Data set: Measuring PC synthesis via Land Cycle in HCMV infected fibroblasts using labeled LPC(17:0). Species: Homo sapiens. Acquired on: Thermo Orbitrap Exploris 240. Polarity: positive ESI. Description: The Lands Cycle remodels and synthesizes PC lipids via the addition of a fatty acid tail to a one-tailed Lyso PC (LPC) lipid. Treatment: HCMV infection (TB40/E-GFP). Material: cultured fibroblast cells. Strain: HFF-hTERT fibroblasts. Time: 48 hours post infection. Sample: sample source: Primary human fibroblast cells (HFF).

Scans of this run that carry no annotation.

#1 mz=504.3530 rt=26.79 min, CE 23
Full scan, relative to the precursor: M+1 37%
54.9279 (67), 62.9703 (63), 129.8732 (65), 139.9529 (58), 282.0519 (80), 299.0602 (100), 300.0640 (75)

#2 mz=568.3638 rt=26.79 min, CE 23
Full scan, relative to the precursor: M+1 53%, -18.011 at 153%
67.0498 (87), 130.1547 (91), 173.1553 (98), 267.7745 (86), 272.1334 (95), 315.2369 (86), 358.0206 (100), 550.6326 (88)

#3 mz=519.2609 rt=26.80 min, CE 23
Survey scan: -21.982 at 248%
56.0182 (3), 95.9830 (3), 151.1243 (3), 226.0116 (3), 230.1373 (3), 240.8298 (3), 281.0515 (3), 299.0615 (7), 519.2607 (100)

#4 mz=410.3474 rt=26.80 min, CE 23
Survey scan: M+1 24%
52.9493 (76), 97.9084 (80), 126.0620 (100), 370.8517 (79)

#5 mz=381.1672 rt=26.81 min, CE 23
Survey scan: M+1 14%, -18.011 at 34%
53.9776 (2), 54.9844 (2), 107.0191 (2), 206.9440 (2), 276.8795 (2), 381.1672 (100)

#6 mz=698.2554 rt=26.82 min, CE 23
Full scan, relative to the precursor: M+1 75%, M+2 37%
92.0506 (42), 101.9355 (45), 105.0920 (46), 202.0659 (66), 221.0838 (100), 225.0435 (62), 239.0957 (84), 291.9889 (48), 295.1030 (97), 329.2835 (47), 332.2118 (47), 342.0356 (51), 369.1223 (85), 595.6970 (51)

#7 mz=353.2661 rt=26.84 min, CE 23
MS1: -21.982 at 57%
51.9153 (4), 175.1016 (4), 185.2274 (4), 239.1552 (5), 353.2663 (100)

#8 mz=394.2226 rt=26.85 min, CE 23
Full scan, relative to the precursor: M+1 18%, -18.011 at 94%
84.9901 (80), 189.1158 (100), 242.2595 (91), 375.9408 (93)

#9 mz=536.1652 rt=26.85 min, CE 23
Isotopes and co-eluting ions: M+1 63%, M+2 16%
64.9789 (18), 76.9639 (20), 102.0451 (21), 231.2833 (22), 281.0526 (36), 299.0622 (100), 415.0366 (52), 496.1865 (19), 503.1090 (53)

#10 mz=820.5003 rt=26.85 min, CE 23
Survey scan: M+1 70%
105.0699 (93), 107.9672 (62), 132.8415 (53), 202.0887 (100), 237.9174 (70), 340.1672 (56), 348.8185 (55)

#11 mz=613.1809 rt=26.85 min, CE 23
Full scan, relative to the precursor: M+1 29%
66.0796 (36), 78.9414 (29), 79.0751 (33), 99.0287 (30), 210.2175 (31), 216.7978 (29), 239.0931 (34), 355.0706 (35), 356.0706 (63), 356.8685 (32), 357.0685 (96), 358.0682 (100), 391.2369 (32), 487.3283 (33)

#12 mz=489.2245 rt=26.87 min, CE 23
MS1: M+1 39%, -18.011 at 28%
191.1155 (2), 205.8363 (2), 258.1857 (2), 336.9469 (2), 400.9859 (2), 404.1910 (2), 489.2253 (100)

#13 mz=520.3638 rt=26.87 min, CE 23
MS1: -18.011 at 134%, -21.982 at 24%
173.0295 (86), 266.9318 (87), 343.7668 (100)

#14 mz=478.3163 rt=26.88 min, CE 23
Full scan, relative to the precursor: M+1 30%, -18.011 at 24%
88.8963 (94), 98.0998 (89), 256.1995 (80), 317.0051 (93), 401.3849 (89), 421.1113 (84), 451.8853 (100)

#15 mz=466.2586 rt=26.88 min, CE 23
108.0134 (100), 133.1748 (79), 141.9314 (79), 156.2029 (90), 168.1968 (79), 280.0305 (77)

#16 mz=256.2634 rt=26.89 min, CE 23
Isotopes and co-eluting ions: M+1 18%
256.2632 (100)

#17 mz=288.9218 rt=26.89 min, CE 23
62.9241 (33), 90.9766 (100), 97.9410 (34), 141.1197 (36), 185.1476 (33), 202.0442 (35), 220.9354 (68), 256.2630 (55)

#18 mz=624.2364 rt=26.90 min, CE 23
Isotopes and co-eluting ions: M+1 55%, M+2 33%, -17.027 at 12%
90.1120 (67), 94.0081 (71), 113.9742 (67), 209.9116 (73), 221.1900 (75), 292.2934 (70), 295.1024 (100), 360.3242 (73), 498.7739 (64), 611.0663 (64)

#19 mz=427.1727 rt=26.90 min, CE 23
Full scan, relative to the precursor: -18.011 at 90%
60.0216 (4), 201.9034 (5), 219.8143 (5), 233.0274 (5), 234.8009 (4), 316.7242 (5), 427.1721 (100)

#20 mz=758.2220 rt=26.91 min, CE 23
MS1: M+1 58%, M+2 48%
167.0556 (7), 221.0847 (13), 225.0433 (8), 239.0950 (24), 281.0513 (24), 299.0619 (100), 341.0189 (14), 355.0700 (45), 359.0284 (37), 415.0377 (35), 429.0889 (66), 503.1068 (60), 693.0040 (6), 758.2234 (12)

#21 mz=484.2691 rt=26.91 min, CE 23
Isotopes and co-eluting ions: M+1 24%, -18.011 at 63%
57.9157 (11), 76.8725 (10), 93.0752 (12), 133.0854 (12), 138.0530 (10), 213.7640 (10), 279.7251 (12), 435.3520 (12), 467.3584 (15), 484.2744 (100)

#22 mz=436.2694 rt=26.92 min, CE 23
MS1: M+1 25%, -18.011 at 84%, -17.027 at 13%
86.0495 (77), 136.0414 (97), 204.1752 (76), 261.7737 (86), 329.1397 (100), 353.4055 (86)

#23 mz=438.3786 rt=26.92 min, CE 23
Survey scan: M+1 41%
69.8949 (61), 72.9864 (57), 102.1184 (48), 108.1176 (55), 177.2202 (51), 202.0657 (100), 224.8941 (54), 239.1494 (89), 389.2210 (65)

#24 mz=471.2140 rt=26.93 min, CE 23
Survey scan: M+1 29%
83.9652 (6), 111.9673 (6), 326.9796 (8), 368.3433 (6), 427.4663 (7), 471.2144 (100)

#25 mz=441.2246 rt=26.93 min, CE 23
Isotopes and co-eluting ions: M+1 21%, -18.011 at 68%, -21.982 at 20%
94.9966 (1), 117.0318 (1), 441.2245 (100)

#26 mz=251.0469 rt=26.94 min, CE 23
75.0441 (2), 117.0907 (2), 125.8535 (2), 135.0803 (11), 251.0466 (100)

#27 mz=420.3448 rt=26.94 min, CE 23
54.9214 (4), 76.9943 (4), 215.8787 (4), 251.1135 (4), 420.3451 (100)

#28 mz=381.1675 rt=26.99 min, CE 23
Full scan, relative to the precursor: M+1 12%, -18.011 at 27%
50.0623 (2), 88.9470 (2), 107.8677 (2), 120.0642 (2), 176.1116 (2), 193.1912 (2), 193.2027 (2), 201.0962 (2), 255.9070 (2), 381.1671 (100)

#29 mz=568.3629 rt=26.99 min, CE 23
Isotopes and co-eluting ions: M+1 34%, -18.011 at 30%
165.1476 (89), 216.0421 (86), 217.2109 (100), 442.0371 (89)

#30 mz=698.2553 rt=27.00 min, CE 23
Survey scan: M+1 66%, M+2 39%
102.0735 (37), 120.8875 (37), 206.0303 (39), 221.0838 (58), 239.0952 (44), 295.1032 (100), 299.0611 (48), 369.1219 (62), 503.1969 (38), 621.7546 (45)

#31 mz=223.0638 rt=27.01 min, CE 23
54.9438 (12), 59.0549 (12), 59.9148 (11), 59.9301 (12), 93.0950 (12), 142.1214 (12), 197.8056 (12), 212.8797 (12), 223.0637 (100)

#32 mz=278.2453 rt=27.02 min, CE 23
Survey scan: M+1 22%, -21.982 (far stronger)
76.0190 (4), 149.0233 (8), 156.1738 (4), 209.0437 (4), 278.2455 (100)

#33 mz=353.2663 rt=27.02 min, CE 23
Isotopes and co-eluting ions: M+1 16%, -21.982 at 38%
51.4215 (2), 53.8453 (2), 58.1573 (2), 67.6984 (2), 91.9490 (2), 159.3641 (2), 199.3852 (2), 234.5014 (2), 246.7354 (2), 353.2662 (100)

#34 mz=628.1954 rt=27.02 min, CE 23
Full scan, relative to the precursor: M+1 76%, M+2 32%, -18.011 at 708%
149.8890 (69), 152.9280 (62), 244.0561 (62), 269.9761 (64), 415.2541 (100)

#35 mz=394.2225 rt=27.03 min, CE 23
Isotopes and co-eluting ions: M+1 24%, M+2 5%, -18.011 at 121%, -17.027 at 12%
64.0798 (87), 80.0373 (88), 269.7825 (100), 297.1814 (87)

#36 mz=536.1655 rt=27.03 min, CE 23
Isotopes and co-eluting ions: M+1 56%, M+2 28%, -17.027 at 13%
76.0916 (23), 186.2398 (18), 281.0508 (31), 299.0605 (100), 415.0373 (42), 458.9431 (19)

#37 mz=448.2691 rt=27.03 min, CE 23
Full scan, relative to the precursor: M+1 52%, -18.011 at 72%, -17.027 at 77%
53.9159 (57), 71.9553 (58), 74.9852 (53), 75.0129 (51), 163.1253 (61), 202.0655 (100), 430.1501 (86)

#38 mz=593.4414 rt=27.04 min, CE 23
127.8748 (99), 133.0855 (100), 149.9088 (87), 170.8539 (88), 218.9894 (79), 391.3688 (85), 428.7147 (78)

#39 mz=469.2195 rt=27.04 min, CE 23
97.0314 (7), 97.9857 (7), 101.9896 (7), 257.2657 (8), 298.9588 (8), 362.1259 (7), 407.6786 (8), 469.2200 (100)

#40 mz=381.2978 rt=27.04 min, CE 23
100.0457 (7), 109.9777 (7), 127.8348 (7), 141.1233 (7), 215.8314 (7), 290.9373 (8), 352.6794 (7), 381.2978 (100)

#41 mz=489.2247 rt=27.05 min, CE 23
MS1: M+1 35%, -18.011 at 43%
208.0128 (2), 256.9166 (2), 314.1184 (2), 316.0759 (2), 327.1240 (2), 489.2254 (100)

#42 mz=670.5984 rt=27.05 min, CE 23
107.0060 (80), 342.8347 (86), 343.0943 (84), 354.1761 (79), 359.7946 (100), 361.7574 (85), 367.3030 (83), 551.9294 (83)

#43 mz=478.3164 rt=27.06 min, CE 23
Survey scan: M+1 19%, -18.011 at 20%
55.0815 (83), 145.9179 (79), 183.0969 (97), 267.0455 (100), 409.6522 (93), 410.9877 (84)

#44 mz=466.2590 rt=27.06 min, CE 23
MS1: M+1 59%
63.0350 (51), 92.9487 (60), 202.0659 (100), 273.2931 (45), 274.8477 (50), 317.0326 (46), 415.4976 (50)

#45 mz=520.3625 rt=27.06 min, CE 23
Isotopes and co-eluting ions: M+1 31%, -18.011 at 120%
57.5404 (82), 60.3632 (100), 84.5395 (75), 124.3691 (71), 134.9626 (79), 142.3916 (77)

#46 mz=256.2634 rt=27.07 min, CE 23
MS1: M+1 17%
256.2632 (100)

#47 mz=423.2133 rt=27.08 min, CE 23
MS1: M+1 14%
61.9031 (2), 89.0597 (4), 104.0872 (2), 117.9420 (2), 133.0855 (3), 174.0471 (3), 202.0658 (4), 213.7727 (2), 231.8778 (2), 349.4129 (2), 353.8757 (2), 423.2138 (100)

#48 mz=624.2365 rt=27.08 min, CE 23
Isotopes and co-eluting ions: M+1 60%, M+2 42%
87.1012 (67), 97.9492 (65), 165.1066 (80), 221.0842 (100), 239.0956 (79), 271.1461 (61), 340.2382 (71), 379.1301 (62), 457.2560 (66), 469.2030 (65), 518.2664 (63), 529.0259 (65)

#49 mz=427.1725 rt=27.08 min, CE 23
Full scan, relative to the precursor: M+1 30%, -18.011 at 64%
64.0500 (5), 87.9645 (5), 137.0954 (5), 202.0657 (7), 371.2221 (9), 427.1730 (100)

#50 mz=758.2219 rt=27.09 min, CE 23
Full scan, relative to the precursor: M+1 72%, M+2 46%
149.0451 (12), 221.0848 (13), 225.0434 (9), 239.0949 (18), 281.0505 (34), 299.0615 (100), 341.0182 (13), 344.9765 (6), 355.0699 (46), 359.0286 (37), 415.0368 (39), 429.0891 (65), 503.1072 (70), 758.2199 (9)

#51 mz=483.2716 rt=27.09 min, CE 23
53.1968 (69), 62.8823 (71), 83.1735 (70), 89.0596 (100), 89.4051 (67), 98.0942 (73), 196.4681 (64), 353.8679 (98), 454.6072 (66)

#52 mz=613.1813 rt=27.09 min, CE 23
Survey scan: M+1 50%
214.2317 (30), 258.7966 (31), 356.0718 (78), 357.0680 (94), 358.0683 (100), 427.0085 (30), 542.5635 (33), 613.1786 (43)

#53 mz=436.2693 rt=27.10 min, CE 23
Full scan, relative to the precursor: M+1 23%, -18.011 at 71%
60.5372 (67), 74.7840 (64), 85.6455 (69), 119.6011 (54), 139.3770 (56), 195.0275 (59), 202.0657 (100), 214.9220 (67)

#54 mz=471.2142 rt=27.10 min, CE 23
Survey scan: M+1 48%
67.0398 (5), 136.9406 (6), 140.9170 (7), 162.2035 (5), 207.8490 (6), 249.2062 (5), 263.9346 (6), 307.8926 (5), 403.6653 (5), 471.2146 (100)

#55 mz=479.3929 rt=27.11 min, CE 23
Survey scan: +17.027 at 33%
79.9817 (87), 106.1203 (89), 230.8686 (100), 339.9095 (96)

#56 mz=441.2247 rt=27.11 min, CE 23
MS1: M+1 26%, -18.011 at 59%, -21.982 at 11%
112.8627 (1), 112.9643 (1), 441.2245 (100)

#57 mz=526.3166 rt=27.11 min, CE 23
203.2293 (39), 217.1355 (54), 327.2019 (100), 398.3900 (47)

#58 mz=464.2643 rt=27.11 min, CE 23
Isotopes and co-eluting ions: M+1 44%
73.9111 (81), 102.1099 (100), 116.8698 (80), 206.8727 (81), 255.0851 (80), 270.7312 (82), 419.8481 (92), 455.9314 (84)

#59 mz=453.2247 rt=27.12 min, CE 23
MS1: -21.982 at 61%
84.9337 (8), 88.0563 (8), 98.8874 (8), 149.1497 (10), 202.0889 (17), 212.1958 (9), 233.1220 (9), 270.8871 (8), 297.2323 (8), 322.2863 (8), 328.2931 (10), 385.9113 (10), 388.8559 (8), 453.2244 (100)

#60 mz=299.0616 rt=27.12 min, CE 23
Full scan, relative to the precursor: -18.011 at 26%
99.1033 (31), 119.1540 (32), 209.8830 (33), 225.1279 (100), 281.0510 (41), 299.0614 (98)

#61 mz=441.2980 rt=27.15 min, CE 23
58.9317 (9), 62.9278 (10), 189.1029 (10), 202.0657 (15), 441.2954 (100)

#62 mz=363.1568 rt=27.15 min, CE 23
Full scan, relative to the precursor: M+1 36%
61.0603 (6), 61.8847 (6), 64.0632 (6), 91.9454 (7), 114.0799 (8), 158.1340 (7), 233.0547 (15), 256.9215 (6), 363.1563 (100)

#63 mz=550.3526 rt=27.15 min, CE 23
61.9382 (88), 106.0792 (100), 113.9667 (78), 177.9203 (84), 358.7940 (87)

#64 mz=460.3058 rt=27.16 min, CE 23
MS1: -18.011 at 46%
78.9964 (80), 99.9600 (75), 208.0069 (95), 239.9212 (82), 268.8035 (70), 321.8949 (100), 377.8965 (97)

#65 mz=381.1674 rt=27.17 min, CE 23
81.0842 (2), 83.9147 (2), 86.9360 (2), 88.9782 (2), 92.9093 (2), 159.8774 (2), 201.8447 (2), 381.1672 (100)

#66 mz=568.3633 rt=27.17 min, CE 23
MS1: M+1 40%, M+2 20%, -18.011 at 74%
60.0849 (79), 78.9365 (100), 82.0724 (92), 180.0369 (87), 201.9126 (99), 250.0582 (80), 250.9437 (79)

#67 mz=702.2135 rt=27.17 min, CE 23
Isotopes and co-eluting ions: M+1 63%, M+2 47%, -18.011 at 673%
161.0058 (70), 171.9565 (61), 255.1370 (68), 355.0693 (100), 407.2527 (64), 410.9594 (64), 427.9972 (86), 429.0898 (80), 442.8587 (70), 486.1830 (69), 674.1479 (67), 697.0356 (63)

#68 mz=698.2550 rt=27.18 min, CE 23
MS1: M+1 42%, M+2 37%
104.0076 (45), 104.0120 (41), 239.0954 (65), 295.1025 (73), 369.1222 (100), 551.8884 (51), 583.5417 (52), 596.5585 (46)

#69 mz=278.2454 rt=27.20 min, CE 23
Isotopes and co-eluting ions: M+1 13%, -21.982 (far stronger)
74.9246 (14), 102.8593 (15), 118.0837 (13), 134.9690 (14), 196.8716 (13), 202.0889 (28), 205.9253 (12), 278.2452 (100)

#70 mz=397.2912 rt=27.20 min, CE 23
57.0700 (35), 81.0699 (56), 99.0539 (34), 155.1430 (57), 203.9740 (28), 217.0787 (32), 397.2931 (100)

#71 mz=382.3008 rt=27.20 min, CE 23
51.9627 (6), 66.9132 (7), 88.9783 (8), 212.1121 (7), 382.3008 (100)

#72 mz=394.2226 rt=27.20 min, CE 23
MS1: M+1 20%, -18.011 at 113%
105.0427 (100), 118.1107 (90), 119.0984 (86), 135.9648 (84)

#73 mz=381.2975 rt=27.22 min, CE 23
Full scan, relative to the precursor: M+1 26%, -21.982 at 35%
122.1517 (1), 140.9332 (1), 146.1685 (1), 199.8266 (1), 255.1507 (1), 302.9903 (2), 381.2976 (100)

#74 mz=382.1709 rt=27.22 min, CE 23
64.8943 (7), 82.8792 (7), 94.9289 (9), 109.9637 (8), 218.0463 (9), 303.9064 (7), 331.1197 (8), 382.1703 (100)

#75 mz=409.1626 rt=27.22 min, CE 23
53.8975 (7), 202.0658 (12), 225.1044 (7), 318.7948 (7), 320.2289 (8), 409.1621 (100)

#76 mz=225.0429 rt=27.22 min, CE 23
62.9908 (24), 71.0135 (20), 78.9876 (18), 130.1397 (19), 225.0431 (100)

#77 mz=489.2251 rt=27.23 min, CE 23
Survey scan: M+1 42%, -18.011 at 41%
62.0260 (2), 202.0889 (4), 377.1887 (5), 400.9823 (2), 418.9955 (2), 442.5347 (2), 489.2250 (100)

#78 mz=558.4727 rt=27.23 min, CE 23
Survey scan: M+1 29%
61.9617 (93), 133.0863 (83), 303.0582 (81), 397.3343 (100), 431.2708 (84), 551.0331 (83)

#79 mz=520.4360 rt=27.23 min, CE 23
60.9384 (77), 65.0744 (80), 236.2509 (73), 280.2870 (76), 288.2505 (73), 372.7494 (77), 429.9358 (100), 432.9453 (86), 448.8255 (75), 459.5589 (69), 502.4465 (73)

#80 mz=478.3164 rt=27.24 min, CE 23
117.9374 (77), 150.0899 (83), 228.0741 (100), 359.6984 (84), 365.2474 (89), 414.4735 (88)

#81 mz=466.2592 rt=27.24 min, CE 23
104.1383 (79), 227.2242 (100), 238.8754 (80), 285.0252 (79)

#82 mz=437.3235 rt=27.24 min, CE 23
51.0030 (6), 55.8916 (6), 71.8878 (8), 91.8896 (7), 191.9348 (7), 437.3237 (100)

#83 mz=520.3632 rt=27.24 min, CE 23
121.1304 (76), 234.9501 (72), 300.0614 (100), 513.0276 (80)

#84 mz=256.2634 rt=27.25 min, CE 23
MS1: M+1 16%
256.2632 (100)

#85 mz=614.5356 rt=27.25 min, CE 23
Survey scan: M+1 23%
89.8766 (51), 101.9681 (52), 125.9395 (56), 142.9944 (52), 303.7290 (54), 357.0691 (100), 358.0692 (62), 451.4523 (50), 576.9736 (70)

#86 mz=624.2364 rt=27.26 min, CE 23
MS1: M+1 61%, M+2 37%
128.0423 (61), 138.0775 (61), 181.0134 (62), 194.9834 (66), 221.0843 (86), 235.9471 (76), 244.9460 (67), 295.1022 (100), 357.1701 (67), 369.1212 (87)

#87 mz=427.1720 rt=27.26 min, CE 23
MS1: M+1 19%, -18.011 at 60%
55.9084 (5), 73.0826 (5), 194.2140 (4), 199.7773 (4), 206.7832 (5), 353.2117 (5), 371.2220 (12), 371.9471 (5), 394.3539 (4), 427.1726 (100)

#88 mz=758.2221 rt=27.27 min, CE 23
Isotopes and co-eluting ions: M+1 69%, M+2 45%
149.0449 (9), 167.0554 (13), 221.0849 (16), 239.0954 (15), 281.0506 (30), 295.1036 (8), 299.0616 (100), 341.0187 (16), 355.0696 (52), 359.0285 (41), 415.0363 (48), 429.0885 (67), 503.1070 (61), 758.2204 (8)

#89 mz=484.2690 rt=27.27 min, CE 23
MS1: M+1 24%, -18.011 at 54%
59.9063 (11), 89.0600 (11), 107.9669 (12), 137.1277 (12), 220.1994 (11), 279.6943 (11), 287.8858 (10), 323.2856 (10), 347.7472 (12), 399.1797 (10), 427.2882 (11), 431.6900 (11), 467.3549 (16), 484.2747 (100)

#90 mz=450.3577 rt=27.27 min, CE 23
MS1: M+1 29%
50.3789 (75), 93.6317 (85), 109.8851 (73), 126.1872 (85), 137.8252 (100), 154.0595 (81), 163.7676 (80)

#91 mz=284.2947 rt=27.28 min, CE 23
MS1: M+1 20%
284.2946 (100)
